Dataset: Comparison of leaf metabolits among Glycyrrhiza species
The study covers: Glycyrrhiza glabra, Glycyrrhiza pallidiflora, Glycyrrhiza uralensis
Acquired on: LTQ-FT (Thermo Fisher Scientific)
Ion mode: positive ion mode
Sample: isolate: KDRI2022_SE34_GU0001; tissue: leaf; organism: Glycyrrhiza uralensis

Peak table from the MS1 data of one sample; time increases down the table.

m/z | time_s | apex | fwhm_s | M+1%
646.271 | 2377 | 3.6e4 | 10 | -
357.170 | 2377 | 3.5e4 | 13 | -
1007.492 | 2377 | 3.4e4 | 8 | 72
756.348 | 2377 | 3.1e4 | 7 | -
819.394 | 2377 | 2.8e4 | 11 | 43
779.417 | 2377 | 2.8e4 | 7 | -
819.365 | 2377 | 2.8e4 | 8 | 42
651.226 | 2377 | 2.7e4 | 8 | -
797.385 | 2377 | 2.1e4 | 8 | 58
399.206 | 2377 | 2.0e4 | 7 | -
1015.506 | 2377 | 1.9e4 | 5 | -
1063.510 | 2377 | 1.7e4 | 5 | -
761.367 | 2377 | 1.7e4 | 7 | -
534.339 | 2378 | 7.4e4 | 8 | 36
951.460 | 2378 | 4.4e4 | 8 | 37
464.274 | 2381 | 2.4e4 | 9 | -
464.265 | 2381 | 2.4e4 | 14 | 27
383.147 | 2382 | 3.4e4 | 9 | -
271.188 | 2382 | 1.7e4 | 14 | -
323.128 | 2386 | 5.4e4 | 8 | 33
376.029 | 2386 | 5.1e4 | 199 | -
1045.559 | 2386 | 4.6e4 | 12 | 60
810.400 | 2386 | 4.4e4 | 132 | -
611.288 | 2386 | 2.5e4 | 50 | -
770.369 | 2386 | 2.2e4 | 7 | -
355.118 | 2386 | 1.9e4 | 11 | -
1124.600 | 2386 | 1.9e4 | 167 | -
308.001 | 2388 | 6.7e4 | 8 | 13
383.139 | 2388 | 2.5e4 | 10 | -
1009.435 | 2388 | 2.5e4 | 8 | -
311.995 | 2388 | 2.0e4 | 26 | -
502.265 | 2388 | 1.8e4 | 8 | -
380.022 | 2388 | 1.8e4 | 208 | 19
957.446 | 2390 | 4.9e4 | 11 | 68
567.278 | 2390 | 2.1e4 | 14 | -
979.489 | 2392 | 7.6e4 | 11 | 41
395.186 | 2392 | 2.9e4 | 13 | -
371.113 | 2392 | 2.8e4 | 9 | -
478.753 | 2392 | 2.6e4 | 9 | -
478.737 | 2392 | 2.3e4 | 12 | 58
979.427 | 2392 | 1.7e4 | 9 | -
917.476 | 2394 | 2.6e4 | 19 | 54
562.302 | 2394 | 2.3e4 | 11 | 41
271.188 | 2394 | 1.8e4 | 12 | -
415.212 | 2396 | 2.3e4 | 19 | -
387.097 | 2396 | 2.2e4 | 9 | -
899.465 | 2396 | 1.7e4 | 21 | -
909.441 | 2397 | 6.1e4 | 11 | 59
958.473 | 2397 | 6.0e4 | 22 | -
675.237 | 2397 | 3.8e4 | 11 | 38
952.491 | 2397 | 2.1e4 | 28 | -
487.220 | 2399 | 1.8e4 | 11 | -
301.071 | 2400 | 8.9e4 | 9 | 21
315.152 | 2400 | 3.2e4 | 11 | 22
952.453 | 2400 | 3.0e4 | 19 | 42
811.405 | 2400 | 2.8e4 | 50 | -
301.064 | 2400 | 2.2e4 | 10 | -
397.201 | 2400 | 1.8e4 | 21 | -
806.455 | 2400 | 1.7e4 | 15 | -
271.188 | 2400 | 1.7e4 | 17 | -
683.326 | 2402 | 2.8e4 | 9 | -
957.408 | 2402 | 2.6e4 | 19 | -
648.285 | 2402 | 2.4e4 | 6 | 73
432.238 | 2402 | 2.3e4 | 10 | -
466.259 | 2402 | 2.3e4 | 8 | -
491.209 | 2402 | 2.2e4 | 6 | -
678.370 | 2402 | 1.9e4 | 9 | -
959.474 | 2402 | 1.8e4 | 15 | -
317.063 | 2403 | 1.8e4 | 10 | -
653.312 | 2404 | 6.4e4 | 8 | 45
943.506 | 2404 | 2.8e4 | 10 | 58
373.128 | 2406 | 8.5e4 | 8 | 21
317.067 | 2406 | 8.5e4 | 8 | -
965.511 | 2406 | 5.0e4 | 10 | 51
943.468 | 2406 | 3.5e4 | 9 | 51
339.159 | 2406 | 2.4e4 | 9 | -
381.206 | 2406 | 2.1e4 | 11 | -
504.281 | 2408 | 4.8e4 | 11 | 31
509.236 | 2408 | 4.1e4 | 11 | -
487.254 | 2411 | 3.2e4 | 11 | -
692.386 | 2411 | 2.2e4 | 8 | -
641.354 | 2411 | 1.8e4 | 22 | -
697.341 | 2411 | 1.7e4 | 9 | -
623.343 | 2413 | 5.7e4 | 19 | 39
377.042 | 2413 | 3.7e4 | 16 | -
676.391 | 2414 | 6.5e4 | 21 | 52
935.465 | 2414 | 4.4e4 | 8 | 55
681.315 | 2414 | 2.0e4 | 22 | 31
681.335 | 2414 | 1.7e4 | 19 | -
957.508 | 2416 | 2.8e4 | 10 | -
351.253 | 2416 | 2.6e4 | 7 | -
676.360 | 2416 | 1.7e4 | 19 | 35
548.343 | 2417 | 6.2e4 | 12 | 25
555.223 | 2417 | 3.0e4 | 9 | -
301.071 | 2419 | 5.1e4 | 8 | 25
1123.596 | 2419 | 2.8e4 | 132 | -
311.995 | 2419 | 2.0e4 | 16 | -
387.097 | 2419 | 1.8e4 | 11 | -
301.064 | 2419 | 1.7e4 | 9 | -
387.108 | 2421 | 8.4e4 | 11 | 17
380.032 | 2421 | 6.3e4 | 22 | -
308.001 | 2421 | 6.2e4 | 30 | -
371.113 | 2421 | 5.4e4 | 6 | -
968.446 | 2421 | 3.6e4 | 13 | 45
540.613 | 2421 | 3.3e4 | 13 | -
810.874 | 2421 | 3.1e4 | 77 | -
379.039 | 2421 | 2.7e4 | 30 | 17
968.485 | 2421 | 2.3e4 | 11 | 39
469.354 | 2421 | 2.2e4 | 22 | -
973.439 | 2421 | 1.7e4 | 8 | -
401.112 | 2422 | 3.2e4 | 8 | -
856.507 | 2422 | 2.6e4 | 26 | -
401.119 | 2422 | 2.4e4 | 10 | -
713.373 | 2422 | 2.2e4 | 22 | -
973.400 | 2422 | 2.1e4 | 13 | 43
1052.601 | 2425 | 3.2e4 | 17 | 60
822.450 | 2425 | 2.0e4 | 22 | -
373.128 | 2425 | 1.8e4 | 12 | -
847.410 | 2426 | 3.0e4 | 10 | 41
1057.557 | 2426 | 2.7e4 | 13 | 46
913.481 | 2426 | 2.0e4 | 9 | -
825.383 | 2428 | 3.5e4 | 10 | 32
825.412 | 2428 | 3.1e4 | 9 | 29
357.170 | 2430 | 3.6e4 | 9 | 23
339.159 | 2430 | 1.8e4 | 10 | -
469.354 | 2433 | 2.6e4 | 21 | -
504.347 | 2433 | 2.3e4 | 8 | -
520.325 | 2434 | 2.0e4 | 9 | 39
371.103 | 2435 | 4.2e4 | 9 | 23
654.357 | 2435 | 3.2e4 | 12 | 19
377.042 | 2435 | 3.1e4 | 8 | -
567.278 | 2435 | 2.3e4 | 8 | -
316.057 | 2435 | 2.0e4 | 7 | -
309.998 | 2437 | 4.4e4 | 8 | -
653.354 | 2439 | 7.9e4 | 15 | -
688.380 | 2439 | 2.4e4 | 15 | 29
859.377 | 2439 | 1.7e4 | 5 | -
316.058 | 2441 | 5.1e4 | 8 | -
939.356 | 2441 | 3.5e4 | 9 | 52
693.314 | 2441 | 2.8e4 | 13 | 39
688.360 | 2441 | 2.6e4 | 15 | 39
569.272 | 2441 | 2.0e4 | 9 | -
683.138 | 2441 | 1.9e4 | 5 | -
564.317 | 2442 | 2.0e4 | 9 | -
311.995 | 2443 | 2.7e4 | 8 | -
316.162 | 2445 | 4.5e4 | 5 | -
377.042 | 2446 | 3.4e4 | 19 | -
402.126 | 2446 | 3.1e4 | 5 | -
935.499 | 2446 | 2.4e4 | 8 | 66
518.363 | 2446 | 2.3e4 | 8 | -
913.462 | 2446 | 1.7e4 | 8 | -
339.159 | 2446 | 1.7e4 | 9 | -
826.869 | 2446 | 1.7e4 | 5 | -
648.285 | 2447 | 4.0e4 | 8 | 75
725.373 | 2447 | 3.8e4 | 15 | 22
657.349 | 2447 | 3.4e4 | 19 | 44
639.338 | 2447 | 3.3e4 | 19 | -
529.301 | 2447 | 2.5e4 | 16 | 28
653.283 | 2447 | 2.4e4 | 7 | -
357.170 | 2447 | 2.4e4 | 5 | -
259.097 | 2447 | 2.2e4 | 7 | -
646.338 | 2447 | 1.9e4 | 7 | -
913.496 | 2447 | 1.9e4 | 9 | 42
720.418 | 2447 | 1.8e4 | 13 | -
551.283 | 2449 | 4.7e4 | 9 | 32
401.112 | 2449 | 4.6e4 | 9 | 22
401.119 | 2449 | 4.0e4 | 8 | -
491.209 | 2449 | 3.0e4 | 8 | 56
383.113 | 2449 | 2.9e4 | 8 | -
381.206 | 2449 | 2.8e4 | 12 | -
805.362 | 2449 | 2.7e4 | 5 | 121
697.309 | 2449 | 2.5e4 | 16 | -
698.312 | 2449 | 2.4e4 | 11 | -
711.353 | 2449 | 1.8e4 | 8 | -
546.328 | 2449 | 1.7e4 | 8 | -
774.464 | 2451 | 4.8e4 | 10 | -
315.163 | 2451 | 4.0e4 | 8 | -
379.190 | 2451 | 1.7e4 | 13 | -
779.420 | 2453 | 7.0e4 | 10 | 36
380.032 | 2453 | 5.3e4 | 18 | -
692.354 | 2453 | 2.4e4 | 19 | -
925.422 | 2453 | 1.8e4 | 17 | -
437.194 | 2455 | 3.1e4 | 6 | 35
535.288 | 2455 | 2.6e4 | 7 | -
530.333 | 2455 | 1.7e4 | 10 | -
235.181 | 2457 | 9.7e4 | 22 | -
811.449 | 2457 | 6.3e4 | 10 | 43
329.136 | 2457 | 2.5e4 | 10 | -
415.212 | 2458 | 5.5e4 | 12 | 24
437.194 | 2458 | 3.4e4 | 6 | 33
329.131 | 2458 | 3.2e4 | 10 | 18
829.418 | 2458 | 3.2e4 | 7 | -
398.204 | 2458 | 2.9e4 | 9 | -
397.190 | 2458 | 2.4e4 | 10 | -
1023.486 | 2458 | 2.1e4 | 9 | 66
885.486 | 2460 | 2.3e4 | 15 | -
705.421 | 2461 | 1.8e4 | 17 | 41
920.523 | 2463 | 8.8e4 | 17 | 58
380.032 | 2463 | 5.1e4 | 19 | -
788.480 | 2463 | 3.9e4 | 14 | 56
